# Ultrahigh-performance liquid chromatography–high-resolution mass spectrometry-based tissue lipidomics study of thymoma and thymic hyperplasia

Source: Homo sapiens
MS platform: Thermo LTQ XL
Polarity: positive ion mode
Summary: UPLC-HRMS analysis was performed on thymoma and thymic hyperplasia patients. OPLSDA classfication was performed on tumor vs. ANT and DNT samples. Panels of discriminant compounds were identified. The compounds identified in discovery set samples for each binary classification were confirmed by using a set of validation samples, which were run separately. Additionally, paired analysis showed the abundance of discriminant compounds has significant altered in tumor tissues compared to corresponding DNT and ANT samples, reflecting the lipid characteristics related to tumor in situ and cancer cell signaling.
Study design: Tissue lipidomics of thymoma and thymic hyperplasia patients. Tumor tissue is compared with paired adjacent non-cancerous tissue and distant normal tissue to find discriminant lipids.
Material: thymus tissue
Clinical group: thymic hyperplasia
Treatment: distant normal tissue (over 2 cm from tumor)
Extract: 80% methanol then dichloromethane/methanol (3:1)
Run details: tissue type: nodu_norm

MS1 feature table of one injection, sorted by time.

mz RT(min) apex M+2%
788.541 11.27 3.4e3 -
645.600 11.27 3.3e3 -
815.633 11.28 1.0e4 -
198.127 11.30 9.5e3 -
791.560 11.30 4.1e3 -
384.310 11.30 3.3e3 -
429.394 11.32 6.6e3 -
385.342 11.32 5.7e3 -
338.335 11.32 5.6e3 -
294.982 11.34 3.3e3 -
200.009 11.35 5.8e3 -
174.113 11.35 3.8e3 -
754.574 11.39 4.3e4 10
284.295 11.39 3.4e3 -
168.123 11.40 8.8e3 -
406.320 11.44 3.7e3 -
429.415 11.45 7.6e3 -
198.132 11.51 9.9e3 -
136.061 11.51 6.5e3 -
200.010 11.51 6.2e3 -
565.565 11.54 7.4e3 -
172.097 11.54 4.0e3 -
272.222 11.54 3.3e3 -
429.386 11.56 3.8e3 -
160.181 11.57 2.0e4 -
338.330 11.57 7.7e3 -
200.012 11.57 4.1e3 -
279.094 11.61 3.9e3 -
384.337 11.62 1.6e4 -
198.133 11.62 9.6e3 -
429.509 11.62 3.7e3 -
429.432 11.62 3.4e3 -
237.112 11.64 6.1e3 -
130.122 11.64 4.0e3 -
716.558 11.64 3.6e3 -
815.648 11.64 3.6e3 -
384.378 11.66 4.2e3 -
384.314 11.66 3.3e3 -
429.242 11.68 3.5e3 -
848.557 11.68 3.3e3 -
